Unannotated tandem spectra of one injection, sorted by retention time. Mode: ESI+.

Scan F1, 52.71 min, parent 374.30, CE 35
113.15, 7
143.02, 7
202.51, 8
205.05, 8
252.34, 7
263.38, 10
271.19, 7
275.08, 7
279.17, 8
284.38, 17
289.20, 12
293.21, 8
297.31, 10
310.98, 41
315.39, 27
316.27, 10
328.59, 10
339.04, 28
346.66, 10
356.37, 49
357.10, 100
358.17, 63

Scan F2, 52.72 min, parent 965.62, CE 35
519.39, 10
525.44, 4
681.42, 100
682.44, 30
683.47, 7
687.48, 40
688.50, 12
803.63, 8
804.58, 4

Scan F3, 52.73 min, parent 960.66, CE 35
539.89, 24
615.86, 43
631.71, 26
649.43, 38
651.05, 27
667.02, 40
668.22, 38
676.42, 25
681.40, 100
682.26, 71
683.49, 36
688.54, 25
695.69, 25
702.14, 26
703.59, 30
815.99, 23
858.43, 43
899.82, 40
901.80, 66
942.24, 78
943.07, 47
943.73, 48

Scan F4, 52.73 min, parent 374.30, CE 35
175.15, 11
198.09, 11
231.37, 16
254.40, 12
261.29, 14
274.21, 12
288.41, 10
296.67, 13
311.33, 42
312.21, 27
315.41, 14
321.24, 24
326.91, 12
329.10, 23
330.12, 10
331.52, 27
332.33, 11
339.19, 42
346.40, 21
356.00, 27
356.93, 100
358.16, 35

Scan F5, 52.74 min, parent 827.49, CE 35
519.40, 59
520.40, 4
549.39, 100
550.38, 6
809.65, 5

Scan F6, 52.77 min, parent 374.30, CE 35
161.20, 9
169.00, 28
191.23, 9
209.17, 8
242.57, 10
257.39, 16
270.45, 9
290.38, 8
300.04, 8
310.65, 17
311.33, 11
315.46, 12
321.38, 11
328.95, 27
331.91, 12
339.09, 39
347.36, 8
355.33, 25
356.29, 47
357.14, 100
358.08, 30
359.38, 11

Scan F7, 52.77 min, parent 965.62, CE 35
519.40, 7
525.42, 3
681.41, 100
682.54, 5
687.44, 40
688.57, 3
803.61, 9

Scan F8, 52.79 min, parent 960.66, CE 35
336.13, 20
515.27, 20
591.72, 22
605.38, 23
649.97, 100
665.49, 55
666.68, 23
681.58, 70
682.46, 31
683.60, 54
703.82, 44
704.45, 29
772.07, 30
797.47, 35
815.55, 30
857.87, 25
859.90, 21
899.66, 36
900.88, 42
914.63, 28
941.96, 85
942.72, 95

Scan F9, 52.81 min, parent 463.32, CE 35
221.25, 17
309.25, 54
321.32, 9
323.11, 27
329.13, 9
337.30, 14
359.43, 10
361.47, 8
371.19, 10
375.44, 20
391.33, 10
401.43, 13
403.47, 43
405.40, 19
411.48, 13
417.22, 25
419.22, 11
427.57, 23
429.49, 31
443.17, 12
444.57, 46
445.37, 100

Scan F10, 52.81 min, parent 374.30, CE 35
126.95, 11
145.20, 11
162.96, 15
169.11, 11
181.21, 13
183.24, 11
200.21, 12
247.16, 17
261.20, 21
273.20, 12
292.91, 16
297.11, 43
302.19, 14
310.38, 11
311.28, 26
328.52, 23
329.15, 13
331.10, 17
339.23, 66
356.23, 65
357.14, 100
358.09, 17

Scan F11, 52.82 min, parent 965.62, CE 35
519.45, 7
525.55, 3
681.42, 100
682.42, 5
687.47, 39
803.66, 7

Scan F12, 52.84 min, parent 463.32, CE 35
193.27, 8
208.24, 12
211.11, 7
249.34, 8
293.26, 9
307.64, 11
309.33, 78
315.10, 12
323.12, 25
331.24, 10
337.39, 25
366.04, 7
375.28, 14
389.30, 20
403.54, 50
404.46, 18
405.46, 36
417.40, 17
429.32, 11
435.37, 9
445.44, 100
463.40, 24

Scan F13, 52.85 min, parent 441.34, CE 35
175.25, 7
176.21, 7
247.27, 9
248.28, 9
249.25, 8
275.25, 13
276.34, 18
285.26, 27
286.23, 44
288.34, 10
301.32, 74
302.28, 100
303.36, 8
304.37, 14
315.37, 10
316.40, 17
322.42, 10
340.34, 14
357.14, 8
358.41, 18
406.48, 18
424.35, 68

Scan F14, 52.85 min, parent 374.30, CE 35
169.13, 10
178.98, 9
193.24, 9
209.02, 11
221.14, 9
230.41, 11
257.29, 17
289.16, 8
290.30, 8
297.05, 12
302.38, 8
310.99, 18
314.37, 9
315.51, 13
328.49, 13
329.20, 18
338.47, 21
339.21, 29
355.53, 20
356.68, 100
357.40, 64
358.23, 17

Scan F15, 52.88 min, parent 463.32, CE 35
152.20, 11
153.10, 8
196.77, 9
306.95, 8
309.32, 100
319.39, 8
323.17, 82
344.92, 9
363.55, 15
371.57, 12
401.49, 8
403.23, 27
404.34, 12
405.32, 37
417.54, 25
418.42, 10
419.46, 8
428.39, 9
444.44, 48
445.41, 83
446.15, 11
463.07, 15

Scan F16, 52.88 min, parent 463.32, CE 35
171.23, 100
233.46, 6
267.23, 6
309.25, 54
310.34, 20
323.49, 17
324.33, 15
333.68, 7
337.44, 9
363.48, 6
376.10, 8
403.51, 14
405.60, 21
406.43, 5
422.71, 11
423.64, 6
428.52, 6
436.28, 6
445.49, 33
446.29, 24
446.96, 16
463.47, 8

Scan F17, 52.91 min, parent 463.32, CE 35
171.07, 72
193.11, 12
208.98, 16
249.33, 18
309.20, 63
310.45, 12
323.32, 35
399.06, 12
403.37, 56
405.36, 21
410.77, 16
415.31, 24
417.29, 22
423.16, 15
426.86, 16
427.59, 21
428.48, 24
443.44, 56
444.33, 29
445.24, 100
446.40, 22
461.58, 15

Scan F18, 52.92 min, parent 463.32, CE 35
171.22, 100
279.13, 8
292.60, 8
309.37, 31
310.35, 23
320.26, 8
323.21, 27
324.32, 9
364.50, 7
367.39, 9
389.74, 7
401.26, 16
404.33, 15
405.70, 10
406.33, 15
418.21, 7
418.98, 7
428.80, 13
436.24, 21
445.37, 31
446.67, 67
447.55, 11

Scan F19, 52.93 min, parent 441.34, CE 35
247.15, 7
248.23, 8
250.32, 10
268.25, 7
275.25, 9
276.30, 14
284.40, 8
285.39, 27
286.36, 47
287.36, 8
288.37, 7
301.31, 57
302.33, 100
303.50, 8
304.43, 20
315.48, 8
316.39, 10
322.36, 9
357.48, 7
358.36, 18
406.57, 18
424.42, 47

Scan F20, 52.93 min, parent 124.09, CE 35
82.91, 100
107.12, 26
124.17, 19

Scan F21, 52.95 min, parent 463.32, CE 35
171.13, 52
193.10, 19
209.13, 12
309.37, 37
323.36, 13
324.28, 11
360.26, 12
361.34, 15
398.79, 12
401.51, 24
403.40, 58
404.55, 16
405.43, 18
417.38, 33
426.92, 33
428.22, 19
429.24, 12
443.60, 44
444.38, 29
445.29, 100
446.35, 26
461.63, 37

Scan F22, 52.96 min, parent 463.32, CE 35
171.12, 100
198.88, 4
309.19, 16
323.39, 14
324.39, 8
364.50, 4
376.42, 4
378.73, 4
383.29, 5
401.28, 7
403.42, 7
404.45, 12
406.22, 8
413.25, 4
417.43, 6
428.61, 8
435.81, 7
436.44, 17
445.17, 9
446.23, 26
446.88, 15
447.60, 6

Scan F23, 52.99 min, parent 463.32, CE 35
171.09, 49
193.13, 16
206.98, 13
209.18, 11
309.14, 22
323.27, 18
337.13, 16
373.32, 12
375.45, 12
399.26, 31
401.29, 12
402.47, 16
403.46, 71
405.66, 16
417.30, 23
427.38, 17
428.34, 27
443.39, 53
444.39, 36
445.29, 100
446.33, 33
461.62, 47

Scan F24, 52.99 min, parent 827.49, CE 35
331.30, 12
519.41, 100
520.51, 4
549.39, 36
809.75, 5

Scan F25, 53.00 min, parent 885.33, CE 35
263.15, 9
297.17, 11
349.20, 14
383.25, 10
469.35, 14
537.30, 9
547.33, 60
575.43, 5
579.40, 4
583.22, 6
605.31, 11
606.80, 23
607.40, 100
771.33, 47
772.47, 10
817.14, 3
825.61, 4
838.82, 3
839.53, 15
840.56, 6
857.61, 21
866.94, 4

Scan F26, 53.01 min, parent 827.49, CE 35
331.31, 12
519.38, 100
520.42, 27
549.38, 39
550.41, 11
809.50, 5

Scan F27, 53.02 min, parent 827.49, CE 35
331.31, 14
519.43, 100
520.43, 22
549.41, 42
550.41, 10
665.55, 3
809.67, 5

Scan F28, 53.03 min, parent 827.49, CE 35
331.27, 12
519.39, 100
520.40, 29
549.39, 39
550.51, 13
809.64, 5

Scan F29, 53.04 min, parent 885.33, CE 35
263.19, 5
297.25, 6
349.25, 12
383.46, 4
469.34, 10
537.21, 4
547.38, 41
579.48, 3
583.43, 5
605.35, 7
607.25, 100
771.37, 28
772.31, 5
825.70, 4
839.33, 9
857.74, 16
867.63, 3

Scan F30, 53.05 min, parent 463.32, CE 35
257.49, 12
265.00, 15
305.34, 14
309.19, 18
323.31, 22
335.34, 12
337.28, 17
363.24, 12
375.32, 22
377.46, 16
389.42, 14
401.45, 13
403.35, 57
404.85, 15
405.51, 51
417.40, 21
421.00, 20
427.45, 31
429.42, 13
435.53, 25
443.45, 20
445.32, 100

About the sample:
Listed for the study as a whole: Medicago truncatula, blank sample
Instrument: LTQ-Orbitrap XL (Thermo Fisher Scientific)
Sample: treatment: 34S-labeled; tissue: shoot; organism: Medicago truncatula
Data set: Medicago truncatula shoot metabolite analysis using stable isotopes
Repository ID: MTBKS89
